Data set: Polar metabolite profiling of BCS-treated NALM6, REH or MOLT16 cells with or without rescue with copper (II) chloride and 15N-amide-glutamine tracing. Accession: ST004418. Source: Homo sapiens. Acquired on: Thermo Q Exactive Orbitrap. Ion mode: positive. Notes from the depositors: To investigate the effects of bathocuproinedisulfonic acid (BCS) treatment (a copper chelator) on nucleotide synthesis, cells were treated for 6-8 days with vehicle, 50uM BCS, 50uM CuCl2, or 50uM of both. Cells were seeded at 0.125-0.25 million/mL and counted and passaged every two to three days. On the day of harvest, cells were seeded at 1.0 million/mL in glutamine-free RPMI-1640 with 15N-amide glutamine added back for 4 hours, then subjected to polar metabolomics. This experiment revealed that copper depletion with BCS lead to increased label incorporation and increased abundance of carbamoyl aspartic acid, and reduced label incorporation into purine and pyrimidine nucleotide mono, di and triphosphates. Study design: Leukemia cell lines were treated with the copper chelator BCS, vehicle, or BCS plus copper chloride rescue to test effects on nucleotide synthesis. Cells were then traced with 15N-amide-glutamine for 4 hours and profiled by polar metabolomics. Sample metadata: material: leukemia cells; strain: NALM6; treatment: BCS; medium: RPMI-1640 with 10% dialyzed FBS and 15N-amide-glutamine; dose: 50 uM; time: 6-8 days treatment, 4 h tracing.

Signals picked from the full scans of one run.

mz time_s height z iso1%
118.123 408 7.6e4 - -
830.903 409 1.1e5 1 43
147.077 409 6.5e4 - -
501.002 409 6.0e4 - -
98.071 411 3.6e5 - -
188.056 411 6.2e4 - -
207.061 411 5.9e4 - -
129.102 412 1.7e5 - -
161.092 412 1.1e5 - -
496.938 412 1.0e5 - -
203.139 412 8.1e4 - -
130.086 412 7.6e4 - -
134.081 412 6.6e4 - -
150.113 414 6.2e4 - -
102.128 415 1.6e5 - -
252.047 415 8.7e4 - -
853.885 415 5.6e4 - -
630.045 417 1.2e5 - -
113.107 417 9.4e4 - -
194.045 417 5.9e4 - -
836.907 418 5.6e5 1 35
90.091 418 2.6e5 - -
170.093 418 8.0e4 - -
128.082 418 8.0e4 - -
732.550 418 6.1e4 - -
300.068 418 5.7e4 - -
854.880 418 5.6e4 - -
87.055 418 5.5e4 - -
168.077 419 1.5e5 - -
852.882 419 1.4e5 - -
120.061 421 8.4e4 - -
258.070 421 6.8e4 - -
223.043 421 5.5e4 - -
132.095 422 1.9e5 - -
177.088 422 1.5e5 - -
120.069 422 6.9e4 - -
72.081 424 4.7e5 - -
456.916 424 7.3e4 - -
413.140 424 7.2e4 - -
247.109 424 6.7e4 - -
224.039 425 1.7e5 - -
176.140 425 5.8e4 - -
197.001 427 3.7e5 - -
408.970 427 1.6e5 - -
804.939 427 1.6e5 1 33
183.062 427 1.5e5 - -
199.001 427 6.3e4 - -
858.890 427 5.7e4 - -
181.029 428 3.9e5 - -
440.941 428 3.5e5 1 18
84.044 428 3.4e5 - -
173.201 428 2.8e5 - -
240.109 428 2.6e5 - -
206.077 428 2.5e5 - -
436.141 428 2.4e5 - -
103.039 428 2.0e5 - -
444.378 428 1.8e5 1 23
124.024 428 1.8e5 - -
140.002 428 1.6e5 - -
166.052 428 1.3e5 - -
302.242 428 7.7e4 - -
435.218 428 6.4e4 - -
327.081 428 5.8e4 - -
119.090 430 2.3e5 - -
461.358 430 2.1e5 1 31
721.502 430 2.0e5 1 39
146.165 430 1.8e5 - -
161.165 430 1.1e5 - -
222.055 430 9.6e4 - -
518.257 430 9.3e4 - -
155.974 430 8.9e4 - -
220.094 431 1.8e5 - -
164.092 431 1.1e5 - -
295.052 431 8.0e4 - -
230.186 431 7.5e4 - -
195.077 431 6.7e4 - -
438.219 431 6.2e4 - -
116.074 433 4.2e5 - -
242.124 433 3.1e5 - -
364.124 433 2.8e5 - -
806.937 433 2.2e5 1 39
205.118 433 2.1e5 - -
160.133 433 1.6e5 - -
457.303 433 1.2e5 - -
410.967 433 1.1e5 - -
243.110 433 9.4e4 - -
248.112 433 8.3e4 - -
256.081 433 8.0e4 - -
245.076 434 3.7e5 - -
214.032 434 3.4e5 - -
261.143 434 2.6e5 - -
273.071 434 2.6e5 - -
388.986 434 2.4e5 - -
116.076 434 2.1e5 - -
271.091 434 2.0e5 - -
201.087 434 1.9e5 - -
143.045 434 1.4e5 - -
157.097 434 1.3e5 - -
355.160 434 1.2e5 - -
125.035 434 1.1e5 - -
